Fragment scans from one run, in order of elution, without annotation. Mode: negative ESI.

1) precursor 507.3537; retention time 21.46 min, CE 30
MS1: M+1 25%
59.014;100 153.645;40 222.521;38 436.267;42 495.899;40

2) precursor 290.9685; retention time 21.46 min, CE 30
59.014;17 61.988;100 84.923;5 162.116;5

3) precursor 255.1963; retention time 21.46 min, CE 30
255.202;3 255.233;100

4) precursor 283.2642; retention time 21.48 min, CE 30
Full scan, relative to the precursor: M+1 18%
283.264;100

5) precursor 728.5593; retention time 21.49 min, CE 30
104.189;37 104.411;33 151.629;37 281.249;100 728.551;42

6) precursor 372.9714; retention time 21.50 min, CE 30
59.014;29 61.988;100 72.041;14 114.862;13 137.031;13 139.170;15 143.992;37

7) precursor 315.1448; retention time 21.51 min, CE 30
59.014;100 74.503;34 105.237;49 108.308;42 249.665;40 255.234;49

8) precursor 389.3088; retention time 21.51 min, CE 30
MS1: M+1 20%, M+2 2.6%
59.014;100

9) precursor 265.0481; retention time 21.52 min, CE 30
54.377;15 62.212;13 85.218;17 110.104;17 121.030;100 152.555;15

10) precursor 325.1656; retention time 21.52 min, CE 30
61.989;38 87.668;34 174.499;34 325.169;100

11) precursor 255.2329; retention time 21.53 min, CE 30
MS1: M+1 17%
255.162;1 255.204;3 255.233;100 255.287;1 255.304;1

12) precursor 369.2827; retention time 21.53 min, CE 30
59.014;36 77.899;18 83.944;17 99.009;24 165.008;17 182.036;17 308.008;22 335.306;19 369.282;100

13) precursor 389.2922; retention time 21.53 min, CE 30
59.014;100

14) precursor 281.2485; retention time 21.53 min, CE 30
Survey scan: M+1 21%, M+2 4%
121.029;1 281.249;100

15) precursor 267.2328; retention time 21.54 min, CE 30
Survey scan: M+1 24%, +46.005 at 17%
54.778;8 70.318;7 83.494;7 99.946;7 126.389;7 267.232;100

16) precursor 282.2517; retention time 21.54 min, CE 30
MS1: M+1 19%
54.135;5 54.304;5 82.304;6 84.333;5 127.225;6 257.388;6 282.252;100

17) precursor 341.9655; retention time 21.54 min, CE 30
59.014;10 61.988;16 68.996;14 112.986;100 173.195;9

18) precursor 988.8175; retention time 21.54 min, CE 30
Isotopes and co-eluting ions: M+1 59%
252.768;85 767.445;91 918.199;100

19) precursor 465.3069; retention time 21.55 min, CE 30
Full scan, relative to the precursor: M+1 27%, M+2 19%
51.714;10 54.752;10 59.014;100 78.384;10 109.542;10 112.411;12 405.287;40

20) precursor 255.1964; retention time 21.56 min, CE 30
255.204;3 255.233;100

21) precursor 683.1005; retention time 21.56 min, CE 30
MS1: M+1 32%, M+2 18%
86.201;92 409.186;100

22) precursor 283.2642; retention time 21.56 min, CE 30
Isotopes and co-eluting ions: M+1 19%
283.183;1 283.199;1 283.264;100 283.347;1

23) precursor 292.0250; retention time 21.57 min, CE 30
59.014;23 61.988;100 72.019;10 114.099;11 116.004;10 160.056;11 193.159;13 242.122;10 248.203;45

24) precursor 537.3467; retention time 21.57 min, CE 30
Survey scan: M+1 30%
59.014;100 113.069;36 141.029;38 146.966;37

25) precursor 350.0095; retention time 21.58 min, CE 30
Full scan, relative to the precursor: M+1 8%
59.014;27 121.029;100 145.107;11 153.021;12

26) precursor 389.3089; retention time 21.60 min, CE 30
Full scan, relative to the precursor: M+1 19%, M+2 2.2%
59.014;100

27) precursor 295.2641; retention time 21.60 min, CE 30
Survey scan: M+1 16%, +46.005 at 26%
241.893;14 295.265;100

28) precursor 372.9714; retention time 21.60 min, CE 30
59.014;12 61.988;100 84.992;10 143.992;14 334.227;9

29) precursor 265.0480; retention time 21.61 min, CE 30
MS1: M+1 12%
54.949;13 70.089;12 121.029;100

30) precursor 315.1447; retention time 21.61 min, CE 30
59.014;85 61.988;100 255.233;85 315.141;65

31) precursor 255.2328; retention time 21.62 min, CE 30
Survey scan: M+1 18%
255.162;1 255.205;3 255.233;100 255.287;1 255.303;1

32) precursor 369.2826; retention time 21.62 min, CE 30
59.014;41 99.009;40 100.861;16 116.904;15 369.284;100

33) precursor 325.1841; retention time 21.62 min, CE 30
61.989;85 133.940;83 187.186;84 260.836;79 283.319;100

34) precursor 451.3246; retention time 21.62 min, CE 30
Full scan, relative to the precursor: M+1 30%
56.148;11 61.988;13 103.181;10 121.029;100 207.748;11

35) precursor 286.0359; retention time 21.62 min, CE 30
59.014;100 126.169;7 225.979;18

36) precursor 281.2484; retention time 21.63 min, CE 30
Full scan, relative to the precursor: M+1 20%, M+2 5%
116.972;1 121.029;1 281.249;100

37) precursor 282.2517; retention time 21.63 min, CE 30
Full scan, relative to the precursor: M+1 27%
120.858;7 227.967;7 282.252;100

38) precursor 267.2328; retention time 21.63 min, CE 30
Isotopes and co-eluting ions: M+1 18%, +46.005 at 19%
65.453;7 97.072;7 102.373;6 116.105;7 143.448;7 168.667;7 178.697;8 267.233;100

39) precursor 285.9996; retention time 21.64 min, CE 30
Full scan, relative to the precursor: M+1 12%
59.014;100 104.901;7 225.979;9 238.832;7

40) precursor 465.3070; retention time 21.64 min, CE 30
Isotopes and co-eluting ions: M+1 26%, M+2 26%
59.014;100 134.013;11 405.288;34 410.671;10

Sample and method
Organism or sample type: Caenorhabditis elegans
Instrument: Thermo Orbitrap ID-X Tribrid
Preparation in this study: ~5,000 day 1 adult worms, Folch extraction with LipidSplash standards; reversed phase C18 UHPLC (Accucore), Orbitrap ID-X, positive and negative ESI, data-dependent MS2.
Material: whole worms (day 1 adults)
Genotype: osm-8(dr170) mutant
Method: negative mode lipidomics, C18
Time: day 1 adult
Medium: NGM plates with OP50, 51 mM NaCl
Title: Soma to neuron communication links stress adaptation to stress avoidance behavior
